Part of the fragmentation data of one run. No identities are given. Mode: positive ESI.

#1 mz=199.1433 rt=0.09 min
55.0581 (4), 72.0483 (5), 84.0853 (3), 97.9939 (2), 98.9604 (20), 98.9764 (77), 115.0526 (6), 116.9448 (8), 126.9610 (2), 129.1114 (9), 138.9708 (13), 140.0026 (9), 157.0901 (12), 157.0972 (24), 157.1316 (7), 157.9769 (27), 158.0122 (12), 180.9807 (14), 199.1437 (100)

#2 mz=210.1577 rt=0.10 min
59.0527 (7), 59.0641 (5), 87.0456 (6), 126.0681 (58), 151.0862 (6), 168.1139 (24), 175.0974 (5), 193.1391 (59), 210.1568 (100)

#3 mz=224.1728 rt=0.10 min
58.0698 (4), 73.0696 (8), 77.0427 (3), 93.0697 (3), 121.0704 (1), 122.0680 (8), 123.0524 (8), 138.9656 (1), 140.0458 (9), 140.0855 (2), 140.1260 (4), 149.0210 (1), 150.0272 (23), 164.1160 (13), 165.0562 (13), 182.1173 (26), 182.1317 (11), 182.1649 (13), 207.1581 (10), 224.1761 (100)

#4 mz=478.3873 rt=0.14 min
88.0738 (2), 88.1146 (71), 248.1045 (4), 395.2187 (6), 478.3881 (100)

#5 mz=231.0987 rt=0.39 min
67.0559 (1), 68.0606 (2), 88.9768 (1), 105.0291 (8), 128.0727 (1), 144.9876 (1), 168.1432 (3), 171.0953 (2), 187.0325 (7), 195.1616 (4), 196.1356 (4), 197.1214 (1), 213.1573 (6), 213.1710 (7), 214.1583 (3), 231.0987 (100)

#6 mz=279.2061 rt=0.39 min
54.9888 (2), 58.0694 (1), 67.0542 (1), 81.0799 (2), 95.0894 (2), 98.9758 (46), 114.8934 (9), 122.0583 (1), 123.1161 (9), 136.9522 (2), 136.9765 (2), 140.0675 (4), 149.0228 (17), 158.9970 (28), 159.0316 (19), 161.0995 (2), 173.0491 (3), 178.1208 (3), 188.1056 (2), 196.9959 (2), 201.0450 (22), 205.0831 (5), 206.1174 (43), 207.0596 (2), 219.0153 (3), 219.0300 (2), 219.0512 (6), 219.0924 (5), 262.1378 (3), 262.1757 (1), 279.2068 (100)

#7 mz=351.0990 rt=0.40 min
104.9926 (33), 186.9940 (57), 268.9984 (100), 269.1100 (2), 351.1021 (47)

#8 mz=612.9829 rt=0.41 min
136.9630 (5), 202.9694 (43), 234.9264 (27), 236.9122 (33), 236.9187 (13), 284.9637 (99), 316.9179 (8), 409.1728 (35), 425.1285 (27), 426.1297 (72), 427.1514 (9), 448.9816 (100), 530.9902 (70), 582.8214 (31)

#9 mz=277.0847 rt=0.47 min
98.9761 (20), 121.0656 (3), 146.1582 (2), 157.0175 (33), 157.0473 (8), 157.0548 (3), 158.9973 (6), 159.0329 (6), 180.0948 (6), 217.0395 (21), 217.0772 (1), 217.0890 (6), 235.1814 (5), 277.0832 (100)

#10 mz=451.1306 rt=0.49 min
74.0994 (7), 74.1067 (7), 368.1876 (10), 376.2578 (21), 378.2696 (32), 390.9449 (11), 451.1300 (100)

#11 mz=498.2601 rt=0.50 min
95.0588 (10), 112.0883 (100), 284.1889 (12), 372.9695 (14), 416.1996 (29), 438.1973 (29), 465.2758 (30)

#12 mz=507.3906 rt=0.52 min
86.1004 (6), 115.0916 (5), 132.1169 (5), 132.1388 (97), 376.2521 (2), 405.2137 (9), 416.2072 (2), 425.1341 (60), 425.1557 (6), 507.3902 (100)

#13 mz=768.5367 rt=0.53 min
376.2580 (100), 393.2853 (63), 751.5081 (13), 768.5342 (20)

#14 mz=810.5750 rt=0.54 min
376.2484 (4), 376.2646 (3), 425.1261 (3), 434.3121 (49), 435.3154 (100), 810.5697 (23)

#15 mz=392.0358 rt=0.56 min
85.0289 (22), 85.0708 (8), 88.1149 (28), 107.0847 (7), 145.1043 (11), 149.0198 (100), 150.0254 (24), 167.0307 (11), 224.1606 (7), 262.1448 (7), 271.9434 (36), 308.1984 (15), 332.2051 (8), 357.2562 (17), 373.8961 (4), 375.2360 (34), 375.2594 (13), 376.2560 (89)

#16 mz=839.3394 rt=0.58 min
88.1124 (3), 425.1336 (8), 453.1648 (26), 463.3635 (85), 464.3660 (100), 839.3425 (4)

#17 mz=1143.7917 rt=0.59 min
376.2587 (65), 393.2853 (100), 751.5066 (30), 768.5352 (75), 1143.7822 (16)

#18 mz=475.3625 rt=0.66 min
59.0623 (2), 100.1129 (5), 302.1857 (3), 376.2578 (64), 415.2063 (2), 416.2210 (2), 475.3629 (100)

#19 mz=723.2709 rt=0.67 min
337.1070 (51), 337.1331 (3), 392.2685 (6), 409.1592 (100), 437.2054 (2), 663.1517 (3), 723.2755 (15)

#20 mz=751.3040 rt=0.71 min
337.1063 (19), 376.2624 (3), 437.1925 (100), 751.3011 (11)

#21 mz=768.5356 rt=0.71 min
376.2589 (100), 392.2544 (5), 393.2841 (57), 453.1618 (8), 454.1791 (6), 751.5063 (11), 768.5356 (33)

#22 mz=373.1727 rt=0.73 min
59.0627 (74), 85.0317 (4), 86.0365 (3), 87.0341 (2), 88.1084 (6), 123.1122 (2), 210.2033 (2), 269.0037 (4), 271.9342 (21), 271.9471 (8), 284.1701 (3), 290.1559 (3), 310.8482 (2), 313.2292 (7), 313.2467 (2), 316.9195 (2), 356.1123 (4), 356.1503 (2), 356.2169 (2), 356.2849 (3), 373.1749 (100)

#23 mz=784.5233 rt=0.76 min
308.1987 (2), 370.2941 (100), 376.2591 (55), 392.2552 (20), 393.2631 (7), 393.2869 (22), 414.2352 (2), 767.5051 (5), 784.5173 (18)

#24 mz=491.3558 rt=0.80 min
100.1117 (5), 207.1161 (2), 224.1357 (2), 308.1957 (26), 374.2415 (15), 392.2540 (70), 431.1856 (2), 473.2558 (2), 489.8009 (2), 491.3572 (100)

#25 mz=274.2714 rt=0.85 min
88.1132 (5), 127.0557 (2), 131.0840 (1), 132.0873 (2), 133.0999 (2), 167.9956 (10), 173.1308 (3), 201.0417 (2), 212.2386 (56), 212.2638 (3), 215.1438 (2), 221.1908 (4), 239.1105 (3), 239.1312 (8), 257.1234 (4), 274.2744 (100)

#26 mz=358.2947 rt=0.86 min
85.0309 (10), 88.1169 (1), 91.0589 (2), 98.9750 (1), 102.1274 (1), 144.0980 (1), 152.0576 (3), 165.0717 (2), 196.9135 (1), 196.9205 (1), 197.1846 (2), 199.1181 (1), 214.1197 (1), 214.9590 (1), 229.0394 (2), 251.0479 (2), 256.9663 (20), 269.1506 (1), 297.9989 (2), 299.2159 (3), 299.2363 (1), 305.0659 (1), 312.1964 (3), 312.2089 (3), 313.1529 (1), 341.0940 (38), 341.1300 (1), 341.1906 (1), 341.2688 (1), 358.2954 (100)

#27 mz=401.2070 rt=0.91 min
59.0641 (56), 88.1145 (8), 220.9066 (3), 340.9760 (5), 341.1122 (7), 401.2088 (100)

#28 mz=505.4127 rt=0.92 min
59.0654 (1), 88.1124 (8), 105.0722 (8), 133.0797 (1), 167.0845 (1), 239.1465 (2), 407.3362 (2), 408.3396 (31), 418.3064 (4), 425.3676 (26), 505.4095 (100)

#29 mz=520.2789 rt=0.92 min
88.1121 (27), 102.1328 (2), 230.2477 (3), 479.3168 (43), 520.2795 (100)

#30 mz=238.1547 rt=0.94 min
84.0795 (13), 84.0838 (19), 88.1138 (100), 95.0257 (10), 112.0489 (66), 179.0786 (37), 196.1055 (39), 196.1180 (29), 196.1418 (58), 196.9195 (58), 221.1287 (10), 221.1523 (31)

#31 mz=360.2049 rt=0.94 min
77.0404 (2), 105.0345 (22), 163.0755 (100), 343.1533 (23)

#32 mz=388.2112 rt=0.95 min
88.1140 (5), 89.0641 (3), 98.9773 (1), 102.1304 (5), 105.0412 (3), 111.0479 (3), 129.0580 (9), 143.1056 (3), 147.0647 (9), 163.0721 (6), 163.0822 (5), 259.1822 (6), 343.1560 (5), 371.2518 (16), 371.3082 (10), 371.3274 (5), 388.2085 (100)

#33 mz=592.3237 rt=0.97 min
88.1127 (13), 293.2083 (4), 354.9825 (1), 472.1805 (4), 495.3419 (6), 495.3796 (11), 505.2388 (7), 512.3865 (2), 512.4172 (46), 534.3611 (3), 592.3271 (100)

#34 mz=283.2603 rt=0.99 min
96.9489 (45), 102.9675 (70), 114.9604 (87), 114.9686 (25), 137.1323 (36), 163.0240 (73), 163.0319 (20), 163.0459 (29), 180.9790 (31), 190.1640 (42), 200.1071 (11), 223.0450 (11), 241.1499 (24), 241.1682 (54), 247.2438 (24), 265.1504 (37), 265.1837 (25), 266.2110 (100), 283.2635 (97)

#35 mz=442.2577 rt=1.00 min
59.0602 (1), 83.0826 (5), 88.1126 (7), 100.1135 (32), 217.9313 (4), 277.9956 (1), 425.3784 (3), 442.2619 (100)

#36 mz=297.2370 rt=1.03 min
57.0769 (16), 121.0332 (5), 149.0236 (76), 150.0274 (100), 151.9206 (14), 167.0315 (6), 168.1223 (6), 170.1257 (4), 175.1466 (6), 195.1371 (6), 196.1113 (4), 206.0907 (30), 210.1553 (21), 214.1513 (8), 279.1607 (10), 280.1607 (83), 280.2394 (17), 281.0635 (7), 297.2408 (26)

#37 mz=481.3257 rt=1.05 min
256.9945 (4), 301.1773 (10), 309.3069 (23), 481.3280 (100)

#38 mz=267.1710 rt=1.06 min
80.9749 (10), 98.9849 (100), 155.0412 (5), 155.0576 (9), 211.1074 (41), 225.1332 (7), 249.1809 (8)

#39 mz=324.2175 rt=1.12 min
57.0799 (6), 88.1147 (10), 139.0066 (7), 149.0233 (85), 181.0526 (2), 181.1238 (5), 201.1621 (3), 205.0755 (11), 205.1008 (3), 209.1389 (16), 223.1037 (22), 229.1912 (8), 231.1703 (11), 239.1774 (3), 243.2173 (9), 253.2020 (6), 261.2171 (12), 263.9812 (9), 264.1601 (3), 271.1993 (12), 271.2122 (33), 279.0915 (6), 279.1566 (100), 282.1438 (6), 282.1758 (3), 282.1924 (9), 289.1990 (9), 289.2199 (14), 289.2262 (12), 307.2210 (10), 307.2314 (19), 307.2519 (16)

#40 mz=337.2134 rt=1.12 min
59.0634 (93), 59.0871 (4), 101.1106 (3), 154.9326 (5), 179.0574 (8), 195.0713 (6), 201.0480 (6), 216.9515 (11), 254.1507 (9), 277.0074 (2), 279.0891 (22), 337.2156 (100)

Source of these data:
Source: Mus musculus
Health: control
Genotype: db/m
Enos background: +/+
Material: sciatic nerve
Dataset: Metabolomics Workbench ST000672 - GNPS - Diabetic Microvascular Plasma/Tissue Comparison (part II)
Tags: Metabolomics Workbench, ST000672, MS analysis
